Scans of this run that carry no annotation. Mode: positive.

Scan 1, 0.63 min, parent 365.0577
114.997 100
126.945 58
102.996 44
140.963 43
129.012 41
169.007 32
113.940 30
142.940 25
109.011 24
140.005 23
141.865 23
157.007 22
111.005 19
125.018 19

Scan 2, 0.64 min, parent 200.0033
124.888 100
144.040 30
110.974 29
116.053 16
123.909 11
107.899 10
131.895 9
163.055 9
103.054 8
128.063 8
127.060 7
113.903 6
131.072 6
122.984 6

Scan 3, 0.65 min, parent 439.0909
331.169 100
126.942 76
114.947 75
206.977 53
113.936 51
170.992 51
182.855 51
191.915 51
110.977 47
139.961 38
190.009 37
345.784 35
140.965 34
178.893 34

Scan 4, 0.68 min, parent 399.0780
110.972 100
137.060 75
126.949 67
128.956 67
127.889 51
129.864 49
228.910 47
114.947 43
195.065 40
169.005 33
182.952 29
183.939 29
180.962 29
113.936 28

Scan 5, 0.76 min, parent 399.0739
110.977 100
137.062 84
245.956 70
232.858 69
207.024 68
176.961 56
114.997 50
102.998 48
107.046 48
126.949 47
144.861 46
177.967 46
111.955 45
151.952 39

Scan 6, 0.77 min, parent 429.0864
126.949 100
196.978 100
110.972 86
181.988 81
152.924 77
205.048 76
128.963 76
164.962 72
137.976 68
137.062 66
150.023 66
140.960 52
160.974 48
189.868 45

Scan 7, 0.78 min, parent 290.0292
110.974 100
220.905 80
120.952 71
136.995 31
122.947 25
127.049 21
101.008 19
145.016 18
135.001 17
104.957 16
166.923 16
180.913 16
186.978 16
148.055 14

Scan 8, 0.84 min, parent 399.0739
156.891 100
187.040 62
153.890 60
153.015 59
137.062 58
139.053 49
132.978 45
189.051 35
122.952 34
145.110 32
117.020 30
124.897 29
110.970 29
155.062 27

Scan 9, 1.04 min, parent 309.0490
148.990 100
209.878 93
126.945 80
124.991 70
140.963 58
104.999 55
106.981 49
120.993 47
113.016 47
130.022 41
108.996 40
118.980 39
210.872 39
138.949 39

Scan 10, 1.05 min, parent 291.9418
113.940 100
153.068 68
110.953 41
100.930 38
140.965 34
124.988 34
132.912 25
151.060 24
109.011 24
180.995 23
117.961 20
120.955 19
114.949 17
111.957 14

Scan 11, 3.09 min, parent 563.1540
204.082 100
365.126 81
175.037 77
219.054 57
189.054 51
351.119 47
352.074 47
401.154 47
159.038 30
196.864 27
379.830 26
107.048 26
190.051 24
363.112 22

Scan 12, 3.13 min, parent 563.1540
204.079 100
175.039 87
365.130 72
351.107 68
401.158 55
189.054 54
159.044 42
185.047 41
219.066 37
206.051 33
366.120 30
312.977 23
119.047 20
395.828 19

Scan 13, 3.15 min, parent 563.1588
365.118 100
175.037 84
204.076 81
159.044 69
351.107 65
401.162 34
189.049 34
123.045 30
366.139 28
185.045 28
329.080 23
206.051 20
219.066 20
137.062 19

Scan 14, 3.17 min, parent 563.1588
159.038 100
365.122 51
351.103 51
204.073 39
175.037 38
189.054 25
337.130 23
185.039 23
366.127 22
146.038 18
401.293 18
148.965 16
206.874 16
368.229 16

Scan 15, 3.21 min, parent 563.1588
159.044 100
185.045 61
365.122 55
351.096 47
204.073 32
131.053 22
186.003 22
139.038 21
201.036 20
189.054 20
337.134 20
103.054 19
366.124 19
352.105 18

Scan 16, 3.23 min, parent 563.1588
159.041 100
365.126 39
185.042 37
175.037 37
366.124 34
131.048 26
337.134 26
351.103 25
347.097 24
204.079 24
189.060 23
276.001 20
245.924 20
343.857 18

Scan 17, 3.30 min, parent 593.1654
234.090 100
189.051 96
287.054 79
219.060 46
381.115 45
365.114 31
376.948 24
351.103 19
395.133 19
382.122 18
137.060 17
155.029 16
377.123 15
175.037 14

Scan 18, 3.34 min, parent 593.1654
234.087 100
287.061 91
219.063 58
189.049 51
381.119 42
313.068 39
351.107 38
365.126 34
175.039 26
284.077 24
269.040 21
301.040 21
288.063 18
300.058 18

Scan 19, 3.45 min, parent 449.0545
271.061 100
272.069 60
153.018 40
300.065 29
313.071 15
299.052 14
273.072 12
243.067 12
258.054 8
287.054 7
203.034 7
301.069 6
255.065 6
311.062 5

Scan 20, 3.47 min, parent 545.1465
331.139 100
372.991 88
176.985 79
288.154 77
326.206 71
123.034 65
281.099 62
174.061 59
361.040 53
171.120 53
200.057 52
278.215 52
313.010 51
180.022 49

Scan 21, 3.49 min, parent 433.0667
255.068 100
256.072 29
284.070 21
153.020 12
297.078 9
283.061 6
257.078 6
285.075 5
229.053 4
295.061 3

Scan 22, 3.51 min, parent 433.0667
255.068 100
256.072 29
284.070 21
153.020 13
297.078 9
283.064 6
257.078 6
285.075 5
229.053 3
295.061 3

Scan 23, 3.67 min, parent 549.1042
271.061 100
272.065 13
153.018 12

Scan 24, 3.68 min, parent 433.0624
271.061 100
153.018 81
255.065 62
272.062 22
119.050 22
256.069 19
284.067 15
121.024 14
145.026 11
297.074 7
229.046 6
154.024 6
163.039 5
128.058 5

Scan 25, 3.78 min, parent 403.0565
153.018 100
271.064 91
119.050 35
145.029 17
272.065 15
121.029 12
154.022 6
163.042 5
243.064 5
141.070 4
115.054 3
225.060 3
131.046 3
187.037 3

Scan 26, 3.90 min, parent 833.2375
175.037 100
205.048 26
453.148 13
176.040 7
440.142 6
429.155 5
439.126 4
635.210 3
621.201 3

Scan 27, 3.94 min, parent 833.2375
175.039 100
205.048 20
453.157 13
176.040 7
429.155 5
440.151 5
439.139 4
415.141 4
635.194 3

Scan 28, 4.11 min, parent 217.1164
115.052 100
128.063 69
103.052 40
129.067 35
105.068 30
116.060 27
117.069 25
127.053 16
141.067 16
104.059 13
102.047 10
142.073 10
130.073 8
153.066 8

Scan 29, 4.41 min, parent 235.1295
115.052 100
103.054 84
105.068 73
128.061 57
117.071 54
141.067 33
129.067 28
116.060 28
119.083 26
127.055 22
132.907 20
104.059 19
102.043 16
142.077 15

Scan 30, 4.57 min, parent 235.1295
115.052 100
105.068 83
103.054 65
128.063 54
117.067 38
129.067 33
104.057 30
116.060 25
141.072 23
119.083 22
127.053 16
142.073 14
102.043 13
131.083 11

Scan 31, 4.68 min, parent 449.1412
105.068 100
119.083 69
147.084 48
128.063 48
133.063 39
129.067 38
159.113 31
115.052 29
103.054 28
117.067 26
131.081 22
287.064 20
130.071 19
142.077 18

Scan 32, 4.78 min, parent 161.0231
102.043 100
115.050 68
103.054 65
118.043 48
128.054 24
116.053 22
139.053 19
110.013 17
129.070 17
145.002 16
101.035 15
100.030 9
121.065 8
127.058 8

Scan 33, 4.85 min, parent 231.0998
115.052 100
128.063 63
127.051 31
141.070 28
103.054 27
129.067 20
116.057 17
117.067 15
105.068 14
152.060 13
153.073 13
104.055 12
131.051 10
142.075 9

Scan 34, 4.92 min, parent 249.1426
115.052 100
105.068 100
128.063 85
103.054 81
117.069 55
129.067 33
104.059 28
141.072 28
127.053 24
116.057 22
119.083 17
142.077 14
102.043 12
132.900 12

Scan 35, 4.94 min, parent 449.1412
149.080 100
272.052 75
271.054 51
299.169 48
153.018 46
161.125 45
143.086 38
105.064 36
296.056 36
199.962 29
160.995 26
130.069 24
287.064 24
125.050 24

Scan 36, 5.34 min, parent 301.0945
258.040 100
158.868 60
180.913 59
216.940 43
115.054 38
126.887 37
145.063 33
156.093 32
128.065 30
182.913 30
200.929 27
105.068 26
151.053 26
100.950 25

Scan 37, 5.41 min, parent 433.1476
255.068 100
271.051 92
105.068 48
285.075 47
145.095 46
256.069 38
303.210 37
111.923 35
257.075 30
153.018 29
127.058 29
131.088 27
128.065 27
229.099 27

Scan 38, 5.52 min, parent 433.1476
255.065 100
153.023 88
256.072 78
155.044 72
214.839 71
284.056 68
129.070 52
116.055 51
260.046 48
105.072 44
267.067 42
243.071 41
297.081 41
190.831 40

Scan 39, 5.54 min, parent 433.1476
255.068 100
105.066 71
284.060 68
182.076 59
146.021 57
271.061 57
255.196 55
131.083 51
256.069 47
153.023 43
285.057 41
129.067 38
169.103 34
179.003 32

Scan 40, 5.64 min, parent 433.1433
255.065 100
196.069 46
256.072 37
218.041 36
183.121 34
289.841 31
182.073 30
153.015 29
130.062 28
248.830 28
129.067 27
284.063 25
161.060 24
244.041 24

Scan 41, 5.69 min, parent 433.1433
255.062 100
284.074 55
179.077 49
105.068 42
169.066 42
256.069 41
145.098 37
225.241 37
153.013 31
165.068 28
229.065 28
243.118 28
332.895 25
116.974 24

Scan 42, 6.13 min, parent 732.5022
262.254 100
280.266 51
263.253 17
298.275 17
133.101 14
105.068 14
119.088 14
109.101 14
121.099 13
250.258 12
107.084 11
281.267 8
135.120 8
147.113 6

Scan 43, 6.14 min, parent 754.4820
500.324 100
574.477 26
592.480 25
501.332 21
510.304 15
203.055 14
593.496 14
710.290 13
467.294 13
477.315 13
305.240 12
483.292 11
528.314 11
408.316 11

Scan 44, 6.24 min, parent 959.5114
681.349 100
519.296 29
682.353 25
405.135 9
797.522 9
347.097 7
520.303 5
683.358 4
798.522 4

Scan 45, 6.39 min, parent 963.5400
683.369 100
684.369 31
521.312 28
405.139 11
801.554 11
522.321 9
347.090 8
685.365 7
802.551 7
337.277 5
682.348 4
681.343 4
365.106 3

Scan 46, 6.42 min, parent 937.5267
683.363 100
659.361 65
521.312 30
405.139 22
497.309 21
777.554 19
681.349 14
347.094 13
684.364 10
660.370 8
313.274 7
519.291 6
365.110 5
337.277 5

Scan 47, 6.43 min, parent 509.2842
205.156 100
131.083 99
105.068 91
145.100 85
119.088 76
159.116 75
135.079 57
187.149 49
117.069 48
133.099 31
143.089 27
107.084 27
287.085 24
206.157 21

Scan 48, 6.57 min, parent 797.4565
519.296 100
521.312 51
243.087 28
520.303 19
109.099 17
127.039 13
121.099 13
135.112 11
335.247 11
107.084 10
101.022 10
185.045 10
133.103 9
119.083 8

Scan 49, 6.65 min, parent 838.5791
500.311 100
658.584 27
501.309 22
109.101 22
615.716 21
338.284 19
449.189 17
689.023 17
203.052 16
305.247 16
339.173 15
676.588 15
510.304 15
441.074 13

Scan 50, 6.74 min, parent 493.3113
265.055 100
127.039 83
121.099 70
115.947 54
267.863 50
185.959 47
139.048 43
105.068 42
211.065 37
122.972 36
205.162 34
131.088 33
135.079 33
145.095 32

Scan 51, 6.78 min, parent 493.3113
229.180 100
461.351 87
209.093 86
106.062 84
109.090 84
228.134 83
286.140 82
182.015 79
230.967 79
107.086 71
119.088 69
105.064 66
188.981 57
135.122 54

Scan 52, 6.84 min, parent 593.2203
460.227 100
445.205 94
461.232 93
431.188 73
446.207 72
447.214 67
433.233 57
505.224 43
432.191 41
533.249 32
419.223 29
417.207 29
434.243 27
459.213 24

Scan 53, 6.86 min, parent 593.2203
460.222 100
445.200 96
461.232 94
446.207 75
431.188 69
447.214 68
433.238 59
505.224 49
432.191 37
533.258 34
419.219 27
434.243 26
459.222 26
417.207 23

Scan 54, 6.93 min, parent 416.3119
151.075 100
123.079 52
107.048 17
105.068 15
108.056 9
152.080 8
122.071 7
135.079 6
121.065 6
124.084 4
137.060 4

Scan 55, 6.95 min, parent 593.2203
461.228 100
460.222 94
445.205 92
446.211 74
447.218 68
431.192 65
433.238 62
505.219 47
432.195 41
533.258 37
459.218 36
434.239 31
419.223 27
417.202 25

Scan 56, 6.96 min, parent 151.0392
107.048 100
100.954 65
102.047 49
125.036 38
103.054 24
126.043 24
108.900 21
108.056 11
110.013 9
127.053 9
139.053 9
100.032 7
124.030 7
105.034 7

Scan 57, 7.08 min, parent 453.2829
109.062 100
106.064 85
131.081 42
123.084 39
105.066 36
135.124 30
119.088 28
187.037 26
145.103 24
133.103 22
130.966 22
143.079 20
161.057 19
107.084 19

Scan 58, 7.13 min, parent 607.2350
461.232 100
460.227 98
445.205 75
433.238 69
446.211 58
431.192 57
447.218 55
547.273 45
459.218 31
432.195 26
434.243 24
462.235 22
505.228 21
419.223 20

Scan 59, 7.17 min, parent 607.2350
460.227 100
461.232 97
445.205 76
433.238 66
446.207 56
431.192 54
447.218 49
547.273 47
459.222 30
432.191 27
434.247 25
462.235 23
505.224 19
473.234 19

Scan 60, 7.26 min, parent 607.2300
460.222 100
461.232 90
445.200 81
433.242 71
446.207 62
431.188 55
447.218 51
547.268 41
432.191 30
459.222 29
434.239 27
417.211 21
505.224 21
473.234 21

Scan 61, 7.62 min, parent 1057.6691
779.500 100
780.500 33
781.518 26
503.290 7
335.262 6
121.101 5
135.117 4
463.273 4
107.084 3
109.099 3
149.130 3
261.222 3

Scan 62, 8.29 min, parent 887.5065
531.238 100
591.261 57
503.248 50
559.231 48
609.270 47
549.251 44
515.243 32
532.243 27
485.233 23
521.260 19
550.258 19
592.266 17
560.242 16
504.249 14

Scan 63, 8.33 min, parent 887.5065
531.238 100
559.236 49
591.261 48
503.244 45
549.251 40
609.270 35
515.243 29
532.243 28
485.237 21
550.258 18
521.256 18
592.271 15
560.238 14
475.217 12

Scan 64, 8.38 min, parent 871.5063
533.254 100
593.277 94
534.256 29
594.279 25
592.271 20
459.218 8
460.222 6
461.232 5
595.282 3

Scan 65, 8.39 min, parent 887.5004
531.238 100
559.231 48
591.256 47
503.244 37
549.251 37
532.239 33
609.270 30
515.247 27
485.237 22
592.261 17
521.251 16
560.238 15
550.258 12
504.240 12

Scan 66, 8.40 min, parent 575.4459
109.099 100
105.068 66
107.084 33
133.101 26
119.088 25
135.046 22
123.043 15
155.044 14
256.842 13
229.056 13
121.103 12
173.096 11
163.037 11
403.197 10

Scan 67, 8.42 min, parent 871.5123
533.254 100
593.272 96
594.279 29
534.261 28
592.266 22
459.218 8
460.227 7
461.232 5

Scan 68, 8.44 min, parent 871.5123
533.258 100
593.277 97
594.279 31
534.261 29
592.266 23
459.218 8
460.227 6
461.232 5

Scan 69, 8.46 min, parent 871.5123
533.254 100
593.277 96
594.279 31
534.261 30
592.266 25
459.218 9
460.227 7
461.232 5

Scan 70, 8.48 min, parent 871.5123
533.258 100
593.277 98
594.279 31
534.261 31
592.266 25
459.218 9
460.227 7
461.232 5

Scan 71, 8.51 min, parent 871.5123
533.258 100
593.277 97
594.279 32
534.261 31
592.266 26
459.218 9
460.227 7
461.232 5
595.282 3

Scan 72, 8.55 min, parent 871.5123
533.258 100
593.277 93
534.261 29
594.279 26
592.271 23
459.222 9
460.227 7
461.232 5

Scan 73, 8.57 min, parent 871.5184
533.258 100
593.277 95
534.261 29
594.279 27
592.271 23
459.222 9
460.227 7
461.232 5

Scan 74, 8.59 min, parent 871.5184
533.258 100
593.277 97
534.261 29
594.279 27
592.271 25
459.222 8
460.227 7
461.232 5

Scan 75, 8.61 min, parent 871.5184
533.258 100
593.277 95
534.261 29
594.279 27
592.271 24
459.222 8
460.227 7
461.232 5

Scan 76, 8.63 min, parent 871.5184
533.258 100
593.277 94
534.261 29
594.279 26
592.271 24
459.222 8
460.227 7
461.232 5

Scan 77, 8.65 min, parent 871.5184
533.258 100
593.277 96
534.261 30
594.279 27
592.271 24
459.222 8
460.227 7
461.232 5

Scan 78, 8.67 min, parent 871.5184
533.258 100
593.277 95
534.261 29
594.279 26
592.271 24
459.222 8
460.227 7
461.232 5

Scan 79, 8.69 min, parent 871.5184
533.258 100
593.277 93
534.261 29
594.279 26
592.271 23
459.222 8
460.227 7
461.232 5

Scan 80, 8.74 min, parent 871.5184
533.258 100
593.277 91
534.261 29
594.279 25
592.271 23
459.222 8
460.227 6
461.232 5

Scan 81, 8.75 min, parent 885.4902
547.234 100
607.252 31
548.240 28
579.263 11
608.261 9
519.240 9
606.249 7
549.246 5
475.208 4
473.203 4
474.214 3

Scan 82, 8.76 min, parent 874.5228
534.261 100
594.279 93
535.264 70
595.282 69
593.272 41
533.258 31
461.228 14
460.227 14
462.230 9
596.286 8
536.268 7
592.266 5
459.209 5

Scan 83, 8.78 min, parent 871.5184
533.258 100
593.277 91
534.261 28
594.279 25
592.271 22
459.222 8
460.227 6
461.232 4

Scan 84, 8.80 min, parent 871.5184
533.258 100
593.277 91
534.261 28
594.279 25
592.271 23
459.222 8
460.227 6
461.232 5

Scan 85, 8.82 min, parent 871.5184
533.258 100
593.277 92
534.261 28
594.279 25
592.271 23
459.218 8
460.227 6
461.232 4

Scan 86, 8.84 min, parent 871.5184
533.258 100
593.277 90
534.261 28
594.279 24
592.271 23
459.218 8
460.227 6
461.232 4

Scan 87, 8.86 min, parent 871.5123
533.258 100
593.277 90
534.261 27
594.279 24
592.271 23
459.222 8
460.227 6
461.232 4

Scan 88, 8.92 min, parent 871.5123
533.258 100
593.277 88
534.261 25
594.279 23
592.271 22
459.218 7
460.227 6
461.237 4

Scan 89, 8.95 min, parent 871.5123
533.258 100
593.277 95
534.261 28
594.279 24
592.271 23
459.218 8
460.222 7
461.232 5

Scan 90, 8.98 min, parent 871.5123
533.258 100
593.277 92
534.261 26
594.279 25
592.271 21
459.222 8
460.227 7
461.232 5

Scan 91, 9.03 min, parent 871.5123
533.258 100
593.277 88
534.261 26
594.284 24
592.271 22
459.218 8
460.227 7
461.232 4
595.287 3

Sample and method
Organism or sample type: Tasmannia piperita
Mass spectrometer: Xevo G2 XS Tof
Preparation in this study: Plant extract analysed by UPLC-QTOF (Xevo G2 XS) in data-dependent acquisition mode.
Material: plant extract
Dataset: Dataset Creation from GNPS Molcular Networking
